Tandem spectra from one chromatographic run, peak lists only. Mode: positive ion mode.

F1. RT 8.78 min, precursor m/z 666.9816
89.0605   4
115.1118   9
117.0913   8
133.0858   4
171.1384   100
172.1415   12
173.1532   21
174.1572   5
177.1135   3
215.1659   4
231.1967   7
233.1743   6
303.2159   4
333.1870   4
369.2599   3
371.2410   6
427.3042   4
429.2822   4

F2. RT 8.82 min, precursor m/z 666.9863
115.1119   42
117.0911   27
171.1378   18
173.1542   100
174.1562   12
175.1326   16
199.1700   26
231.1957   32
232.1982   10
233.1763   16
289.2358   11
311.2191   14
369.2621   13
371.2420   18
427.3044   13
429.2830   22
485.3434   11
543.3868   13

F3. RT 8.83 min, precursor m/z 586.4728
81.0855   19
121.1052   18
133.0977   21
145.1040   26
211.0959   23
301.1854   20
303.1541   21
305.1776   24
317.1745   100
323.2622   19
331.2287   27
347.2236   27
411.3627   32
415.3063   21
467.8302   18
583.4568   32
584.4557   22
586.4751   50

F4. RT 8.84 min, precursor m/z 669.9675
115.1121   3
117.0902   1
171.1394   1
173.1541   4
174.1578   1
231.1956   1
311.2195   1
313.2002   1
369.2613   1
371.2393   1
387.2719   1
427.3054   1
429.2814   1
445.3158   1
485.3426   1
487.3241   1
668.4525   1
669.9670   100

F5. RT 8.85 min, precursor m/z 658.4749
115.1119   35
117.0917   56
171.1368   16
173.1537   100
231.1948   22
311.2198   17
369.2605   30
371.2408   36
387.2730   17
401.2275   16
411.3625   46
412.3635   18
427.3025   24
429.2830   27
430.2838   19
545.3599   18
655.4760   16
658.4689   17

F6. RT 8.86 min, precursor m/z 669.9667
115.1109   2
117.0910   1
171.1377   2
173.1538   5
174.1570   1
185.1357   1
231.1954   1
313.2033   1
369.2594   1
371.2417   1
387.2695   1
427.3045   1
429.2834   1
445.3137   1
561.3946   1
621.4186   1
669.9669   100

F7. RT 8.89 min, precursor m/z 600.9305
109.1019   3
127.1141   3
133.0856   4
171.1385   100
172.1422   21
177.1161   4
197.0810   3
304.1592   3
315.1555   6
316.1666   2
317.1729   4
345.2039   3
345.2369   3
347.2180   5
411.3599   5
419.2265   2
465.2594   3
598.4728   3

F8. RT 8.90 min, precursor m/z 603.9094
171.1387   83
172.1434   29
175.1523   14
199.1704   25
233.1178   19
293.2094   20
303.2312   15
317.1719   32
318.1787   17
319.1871   26
333.1926   22
347.2242   53
411.3609   35
412.3671   17
463.3801   15
601.2914   15
601.4396   58
603.9102   100

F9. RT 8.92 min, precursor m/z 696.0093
115.1132   33
117.0924   23
173.1540   100
174.1558   11
175.1344   22
185.1358   11
199.1727   12
231.1965   40
233.1750   17
289.2389   11
369.2595   15
371.2390   15
429.2811   14
487.3242   17
621.4111   15
630.4109   12
692.5138   10
693.5080   15

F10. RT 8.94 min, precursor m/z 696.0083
115.1117   54
117.0907   45
173.1541   100
174.1583   12
175.1327   15
185.1362   14
214.1552   12
231.1957   37
233.1762   19
289.2374   11
347.2812   14
369.2630   17
371.2402   15
429.2820   26
445.3128   13
485.3423   14
487.3222   16
545.3680   13

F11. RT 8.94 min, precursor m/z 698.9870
115.1122   3
117.0909   1
173.1533   6
174.1569   1
231.1955   2
289.2353   1
313.2013   1
369.2619   1
371.2391   1
387.2724   1
417.2265   1
427.3058   1
429.2804   2
445.3150   1
487.3179   1
503.3534   1
543.3895   1
698.9868   100

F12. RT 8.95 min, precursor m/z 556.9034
87.0434   3
91.0546   4
171.1384   100
172.1425   20
173.1470   4
181.0815   5
245.1944   3
275.1233   4
275.1595   5
289.1622   4
311.1807   3
311.2958   6
333.1906   7
377.2253   4
421.2334   4
493.3916   4
553.4363   5
555.4012   4

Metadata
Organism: Homo sapiens
Acquired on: maXis
Clinical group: transplant recipients, chronic illness
Material: face skin swab
Time: clinic visit
Extract: methanol 100%
Side: Left
Treatment: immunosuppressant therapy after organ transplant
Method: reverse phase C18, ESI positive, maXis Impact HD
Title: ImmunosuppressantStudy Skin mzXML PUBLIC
